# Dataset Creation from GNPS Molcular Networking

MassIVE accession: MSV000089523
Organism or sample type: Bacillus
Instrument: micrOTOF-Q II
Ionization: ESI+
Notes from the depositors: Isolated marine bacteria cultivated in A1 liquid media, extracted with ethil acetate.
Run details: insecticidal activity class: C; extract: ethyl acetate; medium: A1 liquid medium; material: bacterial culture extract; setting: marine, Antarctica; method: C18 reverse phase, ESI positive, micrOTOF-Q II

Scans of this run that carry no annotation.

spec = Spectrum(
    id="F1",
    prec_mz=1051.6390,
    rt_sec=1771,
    x=[323.226, 341.250, 441.279, 554.350, 557.300, 687.471, 688.483, 1007.664, 1008.676, 1051.642],
    rel=[6, 5, 6, 4, 7, 13, 10, 26, 20, 100]
)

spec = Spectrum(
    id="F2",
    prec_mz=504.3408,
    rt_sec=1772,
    x=[306.205, 323.234, 326.259, 328.195, 341.247, 342.216, 360.227, 441.269, 455.310, 456.357],
    rel=[38, 81, 28, 30, 53, 40, 29, 100, 49, 36]
)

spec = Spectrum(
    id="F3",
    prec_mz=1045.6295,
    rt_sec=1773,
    x=[455.259, 636.331, 668.940, 757.518, 801.477, 802.445, 828.580, 973.623, 1002.573, 1045.626],
    rel=[2, 2, 2, 2, 5, 2, 2, 2, 2, 100]
)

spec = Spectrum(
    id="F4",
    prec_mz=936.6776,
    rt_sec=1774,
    x=[279.110, 288.173, 323.222, 455.337, 541.395, 547.329, 756.610, 765.785, 896.581, 923.557],
    rel=[13, 13, 23, 17, 16, 14, 17, 100, 21, 23]
)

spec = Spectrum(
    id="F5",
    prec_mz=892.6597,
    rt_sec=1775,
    x=[292.197, 504.306, 658.862, 712.659, 747.674, 876.621, 877.610, 878.521, 880.597, 889.300],
    rel=[41, 83, 31, 76, 41, 100, 79, 47, 41, 31]
)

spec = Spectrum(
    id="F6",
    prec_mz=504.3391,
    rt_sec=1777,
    x=[323.232, 328.182, 341.248, 342.200, 343.301, 395.248, 436.317, 441.265, 454.319, 455.283],
    rel=[54, 22, 43, 50, 18, 18, 27, 100, 44, 27]
)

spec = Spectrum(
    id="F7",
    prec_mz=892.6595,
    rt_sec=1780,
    x=[197.154, 369.203, 403.002, 427.389, 495.859, 638.473, 729.337, 783.527, 802.431, 875.959],
    rel=[63, 72, 33, 87, 35, 59, 24, 100, 41, 54]
)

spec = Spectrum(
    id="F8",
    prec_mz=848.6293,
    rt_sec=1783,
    x=[99.070, 101.059, 327.205, 368.728, 818.593, 831.590, 832.610, 833.622, 834.625, 848.631],
    rel=[9, 9, 12, 11, 9, 16, 36, 10, 13, 100]
)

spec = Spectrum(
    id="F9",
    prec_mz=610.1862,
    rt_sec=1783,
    x=[149.045, 167.056, 281.050, 285.011, 299.061, 355.069, 356.071, 357.067, 415.034, 610.182],
    rel=[8, 12, 11, 12, 18, 100, 40, 24, 11, 26]
)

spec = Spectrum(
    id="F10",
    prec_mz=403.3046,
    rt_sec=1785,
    x=[95.082, 109.097, 123.076, 152.163, 253.206, 270.050, 278.214, 295.239, 366.290, 367.316],
    rel=[42, 47, 49, 46, 45, 49, 62, 100, 48, 49]
)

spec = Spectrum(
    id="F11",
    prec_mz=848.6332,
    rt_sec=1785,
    x=[130.163, 143.098, 255.206, 485.325, 574.461, 682.505, 832.596, 833.587, 834.602, 848.629],
    rel=[17, 18, 17, 14, 13, 14, 75, 50, 19, 100]
)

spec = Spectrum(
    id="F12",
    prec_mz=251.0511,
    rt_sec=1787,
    x=[95.041, 104.045, 113.010, 133.106, 152.066, 153.055],
    rel=[97, 57, 100, 66, 49, 28]
)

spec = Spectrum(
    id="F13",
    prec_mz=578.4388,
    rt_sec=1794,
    x=[117.089, 291.212, 296.101, 349.251, 361.132, 389.160, 478.129, 483.348, 531.395, 532.437],
    rel=[78, 63, 52, 100, 43, 58, 51, 55, 83, 43]
)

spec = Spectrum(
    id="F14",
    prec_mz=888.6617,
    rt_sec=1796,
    x=[105.062, 262.224, 280.082, 344.249, 395.367, 455.362, 530.365, 538.345, 706.464, 714.524],
    rel=[45, 62, 47, 48, 49, 49, 44, 49, 100, 44]
)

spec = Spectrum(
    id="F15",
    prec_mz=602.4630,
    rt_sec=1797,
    x=[117.083, 270.042, 305.240, 309.204, 311.181, 312.192, 345.282, 349.264, 451.343, 585.426],
    rel=[48, 39, 35, 40, 62, 44, 49, 62, 95, 100]
)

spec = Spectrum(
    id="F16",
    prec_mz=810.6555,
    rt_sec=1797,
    x=[145.138, 289.245, 299.737, 302.206, 366.288, 423.297, 505.403, 626.448, 650.534, 793.643],
    rel=[43, 100, 28, 29, 42, 89, 33, 29, 33, 32]
)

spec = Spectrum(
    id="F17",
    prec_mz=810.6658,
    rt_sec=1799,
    x=[145.143, 289.229, 290.231, 349.262, 361.296, 424.310, 433.341, 505.412, 737.490, 794.624],
    rel=[45, 100, 92, 29, 58, 33, 50, 35, 24, 53]
)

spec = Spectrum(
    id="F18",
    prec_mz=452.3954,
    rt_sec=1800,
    x=[105.066, 106.075, 107.093, 133.081, 293.165, 301.268, 413.194, 414.197, 437.221, 452.395],
    rel=[37, 41, 59, 100, 40, 44, 51, 49, 39, 65]
)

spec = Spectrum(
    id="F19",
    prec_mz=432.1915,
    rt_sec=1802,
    x=[99.080, 277.211, 286.020, 295.230, 300.034, 301.051, 302.053, 365.296, 397.326, 432.191],
    rel=[3, 7, 10, 4, 5, 6, 7, 4, 3, 100]
)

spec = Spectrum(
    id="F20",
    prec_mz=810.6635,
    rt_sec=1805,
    x=[145.122, 289.239, 290.240, 361.289, 423.292, 433.360, 505.423, 793.615, 794.637, 810.656],
    rel=[75, 100, 33, 60, 26, 22, 32, 38, 65, 35]
)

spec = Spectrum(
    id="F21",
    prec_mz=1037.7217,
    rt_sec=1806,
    x=[353.278, 354.280, 441.270, 466.365, 467.365, 678.518, 679.520, 685.445, 686.452, 1037.719],
    rel=[100, 22, 27, 49, 19, 29, 13, 48, 17, 74]
)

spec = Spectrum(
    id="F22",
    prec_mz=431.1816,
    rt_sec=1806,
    x=[283.211, 295.252, 311.284, 327.188, 365.309, 367.236, 394.156, 415.269, 429.300, 431.181],
    rel=[2, 2, 2, 2, 1, 3, 1, 3, 4, 100]
)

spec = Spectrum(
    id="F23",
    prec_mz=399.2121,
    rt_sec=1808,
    x=[98.089, 133.092, 277.204, 295.230, 300.143, 357.144, 365.299, 381.271, 397.424, 399.211],
    rel=[1, 1, 1, 2, 2, 7, 1, 2, 2, 100]
)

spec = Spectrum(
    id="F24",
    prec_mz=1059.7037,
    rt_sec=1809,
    x=[283.249, 395.253, 594.372, 815.530, 816.526, 817.503, 946.619, 947.614, 1044.690, 1059.689],
    rel=[2, 2, 2, 7, 5, 3, 2, 5, 2, 100]
)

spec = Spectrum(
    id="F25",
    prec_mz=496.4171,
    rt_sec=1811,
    x=[270.312, 283.175, 494.564],
    rel=[3, 2, 100]
)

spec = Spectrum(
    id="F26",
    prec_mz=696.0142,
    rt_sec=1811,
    x=[95.083, 101.055, 277.209, 295.220, 299.257, 309.268, 349.257, 659.467, 693.461, 694.481],
    rel=[63, 43, 65, 100, 98, 44, 46, 39, 52, 51]
)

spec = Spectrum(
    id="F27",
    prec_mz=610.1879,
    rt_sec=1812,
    x=[149.044, 167.056, 281.051, 299.061, 355.070, 356.070, 357.068, 415.035, 577.125, 610.183],
    rel=[18, 15, 13, 11, 100, 41, 24, 12, 8, 27]
)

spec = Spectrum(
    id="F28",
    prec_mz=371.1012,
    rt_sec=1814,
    x=[106.089, 107.082, 123.104, 283.102, 311.297, 324.332, 353.370, 354.325, 368.416, 369.428],
    rel=[23, 27, 19, 10, 18, 10, 9, 15, 22, 100]
)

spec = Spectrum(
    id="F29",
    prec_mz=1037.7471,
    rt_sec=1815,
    x=[353.274, 354.279, 441.266, 442.267, 466.358, 467.365, 678.521, 685.446, 686.450, 1022.681],
    rel=[100, 26, 31, 17, 48, 20, 25, 41, 33, 13]
)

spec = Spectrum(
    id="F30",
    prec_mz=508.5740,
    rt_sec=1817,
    x=[99.045, 101.067, 105.073, 270.311, 284.324, 303.166, 467.340, 506.356, 506.552, 508.573],
    rel=[3, 2, 2, 2, 3, 2, 3, 3, 12, 100]
)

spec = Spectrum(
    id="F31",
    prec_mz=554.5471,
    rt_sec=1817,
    x=[299.064, 313.175, 355.066, 356.063, 357.074, 357.145, 371.100, 372.099, 551.630, 554.549],
    rel=[9, 11, 26, 9, 8, 8, 29, 11, 10, 100]
)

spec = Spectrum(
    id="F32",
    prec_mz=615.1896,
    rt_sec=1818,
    x=[287.007, 299.062, 301.058, 355.069, 356.069, 357.068, 358.068, 359.064, 612.181, 613.180],
    rel=[9, 11, 17, 41, 48, 100, 47, 21, 20, 22]
)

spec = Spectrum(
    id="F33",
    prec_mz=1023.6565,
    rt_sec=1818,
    x=[328.184, 338.230, 355.258, 356.244, 441.267, 442.270, 451.316, 469.315, 1007.667, 1008.663],
    rel=[33, 39, 23, 27, 33, 27, 33, 39, 100, 44]
)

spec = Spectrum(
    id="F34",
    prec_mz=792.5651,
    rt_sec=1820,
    x=[109.098, 339.289, 525.372, 567.334, 605.548, 606.549, 606.730, 607.554, 776.462, 792.570],
    rel=[6, 3, 3, 3, 100, 32, 4, 4, 3, 14]
)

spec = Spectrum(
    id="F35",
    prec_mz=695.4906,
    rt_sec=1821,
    x=[117.084, 133.104, 291.209, 307.259, 309.272, 351.256, 551.489, 659.470, 692.615, 693.578],
    rel=[75, 69, 63, 70, 100, 68, 87, 74, 85, 85]
)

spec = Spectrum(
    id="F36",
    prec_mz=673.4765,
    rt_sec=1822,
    x=[117.090, 291.214, 358.173, 369.367, 423.308, 459.273, 465.342, 523.443, 655.499, 671.516],
    rel=[45, 39, 38, 38, 33, 100, 40, 32, 42, 100]
)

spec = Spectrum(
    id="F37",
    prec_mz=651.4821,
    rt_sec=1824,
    x=[107.084, 117.090, 291.216, 307.259, 309.274, 349.243, 405.287, 537.473, 635.454, 649.523],
    rel=[47, 100, 58, 59, 63, 64, 70, 48, 47, 77]
)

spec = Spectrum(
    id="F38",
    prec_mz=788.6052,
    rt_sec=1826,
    x=[95.081, 287.229, 291.224, 347.266, 357.145, 365.756, 392.285, 461.368, 525.388, 788.608],
    rel=[10, 10, 13, 8, 14, 7, 8, 11, 21, 100]
)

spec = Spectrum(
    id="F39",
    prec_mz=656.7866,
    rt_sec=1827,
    x=[95.079, 287.721, 309.200, 313.298, 353.208, 363.783, 459.282, 460.290, 641.472, 642.466],
    rel=[54, 55, 54, 69, 64, 86, 86, 59, 100, 61]
)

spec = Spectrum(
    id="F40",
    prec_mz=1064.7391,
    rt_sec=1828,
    x=[101.057, 102.059, 328.190, 352.259, 380.238, 398.255, 455.285, 501.254, 753.460, 1064.752],
    rel=[81, 8, 7, 7, 15, 11, 10, 7, 8, 100]
)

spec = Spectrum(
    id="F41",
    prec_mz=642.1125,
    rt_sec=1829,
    x=[283.263, 284.264, 291.227, 311.295, 312.297, 623.492, 627.464, 629.457, 639.413, 640.583],
    rel=[43, 10, 3, 10, 5, 2, 2, 2, 3, 100]
)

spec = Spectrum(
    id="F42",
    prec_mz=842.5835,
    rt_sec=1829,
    x=[99.046, 101.077, 283.261, 284.264, 380.275, 409.184, 441.350, 826.546, 827.546, 842.584],
    rel=[26, 16, 100, 43, 15, 15, 15, 19, 17, 55]
)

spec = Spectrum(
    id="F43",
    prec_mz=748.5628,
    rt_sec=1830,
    x=[107.084, 341.338, 355.215, 381.345, 481.352, 539.403, 613.415, 731.516, 745.534, 746.551],
    rel=[77, 40, 55, 41, 47, 47, 72, 67, 36, 100]
)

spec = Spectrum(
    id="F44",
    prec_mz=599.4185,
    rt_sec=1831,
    x=[133.084, 291.226, 305.248, 309.283, 311.174, 335.263, 415.250, 451.345, 581.457, 585.430],
    rel=[24, 31, 62, 100, 42, 32, 27, 48, 26, 54]
)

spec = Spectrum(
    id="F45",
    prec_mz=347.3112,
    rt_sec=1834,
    x=[109.084, 121.102, 178.176, 269.221, 276.238, 299.138, 300.971, 313.082, 316.139, 331.273],
    rel=[39, 77, 74, 37, 65, 54, 25, 89, 58, 100]
)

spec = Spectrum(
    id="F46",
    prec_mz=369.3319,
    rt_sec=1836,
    x=[107.052, 130.171, 261.276, 281.234, 299.249, 324.321, 333.274, 335.295, 351.300, 367.256],
    rel=[100, 42, 45, 62, 47, 78, 57, 74, 43, 45]
)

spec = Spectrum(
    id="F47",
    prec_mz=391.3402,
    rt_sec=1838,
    x=[98.104, 107.062, 127.145, 130.033, 138.122, 149.030, 177.129, 270.058, 373.348, 389.329],
    rel=[39, 39, 86, 51, 46, 100, 48, 41, 41, 68]
)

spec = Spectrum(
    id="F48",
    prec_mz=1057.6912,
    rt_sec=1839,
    x=[423.267, 523.240, 813.512, 815.546, 944.599, 945.600, 1039.684, 1040.672, 1052.925, 1057.684],
    rel=[1, 1, 1, 1, 1, 1, 1, 1, 1, 100]
)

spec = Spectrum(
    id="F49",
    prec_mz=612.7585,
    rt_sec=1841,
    x=[167.056, 281.049, 285.010, 299.061, 355.069, 356.070, 357.067, 358.067, 610.180, 611.183],
    rel=[11, 10, 11, 18, 100, 58, 41, 11, 16, 22]
)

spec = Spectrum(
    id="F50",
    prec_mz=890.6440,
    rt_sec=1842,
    x=[117.087, 133.090, 175.132, 270.039, 283.250, 333.208, 360.281, 409.332, 545.358, 648.426],
    rel=[32, 34, 34, 45, 100, 58, 35, 39, 39, 39]
)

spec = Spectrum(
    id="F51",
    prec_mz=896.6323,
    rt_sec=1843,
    x=[299.268, 313.259, 314.351, 349.262, 410.314, 537.501, 538.492, 539.488, 651.446, 881.592],
    rel=[73, 72, 62, 47, 40, 50, 100, 64, 48, 48]
)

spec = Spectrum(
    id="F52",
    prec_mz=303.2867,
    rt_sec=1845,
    x=[91.046, 107.070, 111.077, 132.076, 285.215],
    rel=[63, 100, 92, 80, 73]
)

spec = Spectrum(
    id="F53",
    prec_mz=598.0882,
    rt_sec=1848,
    x=[283.258, 313.313, 327.212, 371.320, 417.317, 444.325, 564.359, 583.451, 595.544, 596.407],
    rel=[61, 88, 40, 100, 55, 68, 42, 67, 53, 65]
)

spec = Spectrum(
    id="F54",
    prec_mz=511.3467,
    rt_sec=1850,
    x=[284.331, 301.271, 309.272, 327.194, 337.253, 441.277, 455.284, 468.331, 508.579, 509.584],
    rel=[6, 9, 6, 7, 8, 11, 5, 7, 100, 93]
)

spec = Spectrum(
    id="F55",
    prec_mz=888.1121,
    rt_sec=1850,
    x=[133.078, 270.067, 284.177, 285.233, 291.711, 300.202, 307.228, 336.271, 354.238, 418.139],
    rel=[64, 86, 76, 70, 100, 61, 92, 86, 70, 67]
)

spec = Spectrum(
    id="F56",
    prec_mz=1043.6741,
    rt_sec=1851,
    x=[727.505, 799.488, 800.495, 817.503, 930.584, 931.594, 971.682, 1043.668],
    rel=[1, 2, 1, 1, 1, 1, 1, 100]
)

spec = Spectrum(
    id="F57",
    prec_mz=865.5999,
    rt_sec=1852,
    x=[274.188, 305.255, 309.259, 328.227, 328.737, 329.255, 338.271, 402.291, 425.788, 458.231],
    rel=[67, 76, 100, 67, 85, 92, 82, 64, 82, 68]
)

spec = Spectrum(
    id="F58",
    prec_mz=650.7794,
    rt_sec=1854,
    x=[297.279, 307.259, 308.271, 309.272, 311.282, 353.207, 441.263, 462.292, 648.496, 648.628],
    rel=[76, 42, 51, 46, 44, 39, 46, 100, 73, 46]
)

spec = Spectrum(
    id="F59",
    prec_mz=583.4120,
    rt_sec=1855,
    x=[117.090, 133.096, 265.161, 309.193, 313.315, 353.210, 357.339, 397.229, 581.389, 581.564],
    rel=[53, 58, 80, 68, 94, 60, 100, 74, 77, 58]
)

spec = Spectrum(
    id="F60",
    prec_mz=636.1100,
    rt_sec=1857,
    x=[117.086, 133.083, 265.163, 295.688, 339.328, 353.211, 371.229, 383.345, 634.473, 634.599],
    rel=[73, 100, 60, 66, 70, 72, 84, 74, 72, 92]
)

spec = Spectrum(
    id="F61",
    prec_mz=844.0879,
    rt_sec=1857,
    x=[101.055, 133.084, 283.259, 350.765, 394.777, 497.345, 500.372, 727.410, 816.450, 844.086],
    rel=[84, 87, 69, 98, 68, 62, 68, 64, 69, 100]
)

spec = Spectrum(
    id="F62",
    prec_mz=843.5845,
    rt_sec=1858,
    x=[117.074, 133.085, 134.088, 295.694, 410.324, 434.291, 459.257, 836.081, 838.049, 843.595],
    rel=[33, 100, 41, 35, 36, 36, 33, 98, 37, 49]
)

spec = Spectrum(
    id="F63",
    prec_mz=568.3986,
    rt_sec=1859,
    x=[95.083, 133.083, 265.158, 313.311, 353.219, 357.334, 371.235, 503.303, 565.616, 566.614],
    rel=[21, 34, 23, 32, 17, 25, 29, 18, 25, 100]
)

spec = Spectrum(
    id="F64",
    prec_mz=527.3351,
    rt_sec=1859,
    x=[107.083, 283.165, 305.243, 327.202, 357.139, 489.411, 509.398, 524.598, 525.469, 525.598],
    rel=[49, 33, 30, 79, 37, 32, 50, 100, 89, 65]
)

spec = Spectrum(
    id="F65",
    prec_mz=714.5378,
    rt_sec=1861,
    x=[95.077, 283.262, 284.265, 415.343, 523.458, 697.507, 698.509, 699.519, 712.540, 714.533],
    rel=[2, 100, 23, 4, 3, 27, 10, 3, 2, 68]
)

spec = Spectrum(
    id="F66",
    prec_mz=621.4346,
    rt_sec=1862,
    x=[133.084, 265.169, 283.262, 307.257, 309.180, 339.325, 353.213, 619.411, 619.558, 621.442],
    rel=[92, 52, 74, 100, 75, 85, 94, 60, 57, 63]
)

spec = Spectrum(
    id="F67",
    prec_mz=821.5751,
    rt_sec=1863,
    x=[117.086, 265.161, 311.253, 313.311, 377.201, 386.812, 813.528, 814.044, 815.502, 821.574],
    rel=[22, 26, 37, 25, 33, 24, 52, 61, 28, 100]
)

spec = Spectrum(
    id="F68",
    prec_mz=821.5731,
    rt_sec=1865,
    x=[133.086, 134.085, 265.161, 313.308, 326.216, 342.285, 357.329, 363.782, 813.052, 813.547],
    rel=[57, 22, 22, 56, 32, 22, 41, 22, 35, 100]
)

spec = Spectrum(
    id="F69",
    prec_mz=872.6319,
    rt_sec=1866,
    x=[103.038, 133.022, 152.018, 276.729, 309.280, 310.287, 354.318, 356.788, 507.173, 869.547],
    rel=[18, 18, 17, 20, 35, 100, 16, 21, 18, 17]
)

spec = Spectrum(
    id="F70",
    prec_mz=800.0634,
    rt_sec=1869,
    x=[117.089, 133.085, 313.309, 314.313, 357.336, 358.335, 370.233, 598.425, 791.536, 792.528],
    rel=[93, 100, 69, 53, 74, 53, 59, 58, 68, 48]
)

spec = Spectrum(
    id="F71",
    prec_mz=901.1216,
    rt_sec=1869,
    x=[137.158, 310.266, 349.190, 357.038, 377.801, 404.167, 437.221, 486.452, 589.456, 753.468],
    rel=[72, 100, 77, 74, 74, 74, 72, 68, 66, 77]
)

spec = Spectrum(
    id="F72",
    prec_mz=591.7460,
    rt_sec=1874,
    x=[111.109, 117.093, 133.088, 265.168, 327.199, 339.318, 371.316, 397.238, 588.427, 589.428],
    rel=[26, 31, 38, 32, 27, 33, 32, 26, 38, 100]
)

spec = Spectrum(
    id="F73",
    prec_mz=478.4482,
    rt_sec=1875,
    x=[117.082, 313.302, 371.347, 439.139, 444.271, 445.300, 459.295, 461.411, 463.309, 476.413],
    rel=[29, 100, 31, 93, 31, 30, 31, 31, 28, 48]
)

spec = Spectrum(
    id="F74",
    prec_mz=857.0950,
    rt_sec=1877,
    x=[117.087, 133.078, 265.157, 339.194, 352.290, 411.863, 482.411, 677.931, 824.645, 837.621],
    rel=[80, 71, 100, 66, 59, 60, 64, 60, 59, 60]
)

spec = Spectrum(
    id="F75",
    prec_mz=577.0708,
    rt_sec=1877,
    x=[119.083, 133.086, 265.168, 283.264, 309.202, 339.337, 353.215, 383.337, 415.248, 575.490],
    rel=[55, 62, 58, 100, 55, 51, 92, 63, 51, 70]
)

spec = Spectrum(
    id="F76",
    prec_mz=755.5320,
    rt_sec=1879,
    x=[117.087, 133.083, 313.307, 341.776, 357.332, 385.802, 747.012, 747.525, 748.019, 755.527],
    rel=[11, 17, 11, 9, 21, 7, 27, 26, 13, 100]
)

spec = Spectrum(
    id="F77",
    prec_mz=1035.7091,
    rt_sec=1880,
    x=[337.248, 342.203, 355.255, 356.255, 357.305, 450.320, 455.283, 468.336, 699.470, 1035.703],
    rel=[15, 24, 18, 7, 9, 9, 20, 20, 12, 100]
)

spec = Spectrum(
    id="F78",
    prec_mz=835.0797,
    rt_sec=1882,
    x=[339.324, 377.792, 384.339, 399.378, 421.819, 756.033, 826.564, 827.555, 828.070, 835.068],
    rel=[26, 30, 30, 27, 25, 32, 24, 29, 41, 100]
)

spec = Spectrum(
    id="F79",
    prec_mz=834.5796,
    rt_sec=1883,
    x=[109.100, 117.085, 133.083, 353.225, 377.293, 383.370, 441.260, 826.557, 827.065, 827.567],
    rel=[39, 43, 100, 33, 29, 27, 27, 94, 77, 42]
)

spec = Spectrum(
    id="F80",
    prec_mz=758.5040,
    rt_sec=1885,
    x=[117.086, 133.083, 341.770, 357.335, 643.430, 747.509, 748.013, 755.530, 756.026, 756.535],
    rel=[14, 34, 18, 17, 18, 43, 16, 52, 100, 52]
)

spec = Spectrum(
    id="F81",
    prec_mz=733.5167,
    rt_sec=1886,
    x=[133.084, 313.308, 341.774, 342.270, 357.331, 363.783, 725.000, 725.503, 726.005, 733.514],
    rel=[12, 19, 14, 9, 14, 11, 43, 34, 15, 100]
)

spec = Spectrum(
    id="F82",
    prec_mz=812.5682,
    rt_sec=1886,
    x=[117.087, 133.087, 265.154, 274.171, 376.790, 397.227, 738.478, 804.547, 805.540, 812.559],
    rel=[29, 34, 25, 24, 29, 36, 25, 79, 25, 100]
)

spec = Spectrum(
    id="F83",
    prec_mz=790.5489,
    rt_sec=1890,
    x=[109.102, 133.084, 265.157, 317.698, 339.314, 605.552, 782.042, 782.537, 783.036, 790.551],
    rel=[10, 26, 10, 13, 10, 36, 24, 18, 20, 100]
)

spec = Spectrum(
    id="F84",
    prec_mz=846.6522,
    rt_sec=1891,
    x=[95.074, 130.056, 291.226, 314.736, 315.725, 357.763, 394.781, 407.266, 423.806, 521.411],
    rel=[44, 48, 51, 50, 56, 100, 46, 54, 64, 49]
)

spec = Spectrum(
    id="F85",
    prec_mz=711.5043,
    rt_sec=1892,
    x=[117.090, 133.084, 313.307, 319.756, 341.772, 357.334, 702.986, 703.486, 703.994, 711.499],
    rel=[12, 40, 25, 15, 19, 29, 54, 39, 18, 100]
)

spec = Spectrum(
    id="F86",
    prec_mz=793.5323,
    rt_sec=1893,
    x=[290.221, 309.191, 349.767, 371.776, 375.190, 481.240, 605.544, 606.549, 607.534, 789.444],
    rel=[5, 6, 4, 10, 4, 4, 100, 37, 10, 4]
)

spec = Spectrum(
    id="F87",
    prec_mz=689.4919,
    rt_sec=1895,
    x=[133.086, 313.308, 341.778, 342.283, 357.332, 680.970, 681.475, 681.980, 687.534, 689.491],
    rel=[36, 55, 20, 20, 42, 46, 48, 24, 24, 100]
)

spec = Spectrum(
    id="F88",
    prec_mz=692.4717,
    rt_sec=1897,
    x=[117.087, 133.085, 313.309, 341.776, 357.336, 681.473, 689.498, 689.988, 690.493, 692.464],
    rel=[22, 66, 53, 19, 56, 50, 33, 100, 46, 30]
)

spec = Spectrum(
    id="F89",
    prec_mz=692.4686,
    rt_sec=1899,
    x=[117.088, 133.085, 313.309, 357.332, 680.980, 681.481, 689.497, 689.990, 690.492, 692.472],
    rel=[26, 54, 52, 39, 27, 73, 36, 100, 45, 33]
)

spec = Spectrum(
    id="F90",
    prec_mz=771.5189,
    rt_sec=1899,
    x=[117.087, 133.084, 339.325, 376.798, 760.526, 761.018, 768.537, 769.034, 769.537, 771.508],
    rel=[11, 27, 12, 10, 23, 17, 41, 100, 53, 25]
)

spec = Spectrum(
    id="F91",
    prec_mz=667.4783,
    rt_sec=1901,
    x=[133.083, 283.262, 309.190, 311.291, 313.307, 353.215, 357.331, 658.958, 659.460, 667.476],
    rel=[100, 76, 57, 75, 81, 43, 57, 52, 57, 87]
)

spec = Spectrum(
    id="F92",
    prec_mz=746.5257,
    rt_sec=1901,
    x=[133.084, 295.687, 339.321, 383.350, 612.880, 613.363, 738.004, 738.508, 739.010, 746.523],
    rel=[22, 11, 10, 12, 8, 8, 35, 27, 12, 100]
)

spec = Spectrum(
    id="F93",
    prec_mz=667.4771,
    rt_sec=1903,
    x=[117.088, 133.084, 283.258, 311.285, 313.306, 341.776, 357.333, 658.962, 659.462, 667.471],
    rel=[37, 100, 48, 58, 73, 41, 64, 71, 44, 96]
)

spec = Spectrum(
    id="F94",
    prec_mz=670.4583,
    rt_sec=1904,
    x=[117.090, 133.084, 283.263, 311.288, 313.307, 357.335, 659.463, 667.980, 668.613, 670.463],
    rel=[22, 60, 32, 42, 39, 28, 36, 40, 100, 22]
)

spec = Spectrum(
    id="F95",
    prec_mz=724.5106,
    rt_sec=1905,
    x=[133.086, 295.685, 339.327, 354.782, 376.793, 383.347, 715.993, 716.498, 717.004, 724.511],
    rel=[28, 19, 21, 14, 13, 20, 44, 36, 19, 100]
)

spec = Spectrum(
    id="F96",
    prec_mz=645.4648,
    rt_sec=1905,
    x=[133.083, 265.162, 309.189, 313.305, 341.773, 353.211, 357.334, 636.951, 637.447, 645.474],
    rel=[100, 33, 39, 72, 37, 38, 74, 54, 37, 55]
)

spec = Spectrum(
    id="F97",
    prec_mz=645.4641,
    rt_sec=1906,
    x=[133.084, 265.164, 309.192, 313.307, 341.775, 353.218, 357.336, 636.942, 637.446, 645.458],
    rel=[91, 50, 49, 100, 45, 51, 88, 71, 48, 59]
)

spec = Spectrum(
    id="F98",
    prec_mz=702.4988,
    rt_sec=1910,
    x=[117.090, 133.085, 265.169, 339.325, 353.211, 354.776, 383.344, 693.981, 694.981, 702.501],
    rel=[25, 34, 25, 40, 33, 26, 58, 48, 29, 100]
)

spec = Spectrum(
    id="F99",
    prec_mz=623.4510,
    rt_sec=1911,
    x=[117.086, 133.079, 265.165, 313.303, 327.194, 353.231, 357.333, 397.242, 503.310, 529.332],
    rel=[43, 45, 42, 100, 47, 35, 94, 43, 35, 34]
)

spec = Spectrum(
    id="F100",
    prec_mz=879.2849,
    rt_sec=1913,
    x=[116.048, 172.128, 309.040, 471.099, 471.356, 472.111, 473.100, 473.258, 474.103, 475.106],
    rel=[9, 3, 4, 35, 3, 20, 100, 6, 24, 14]
)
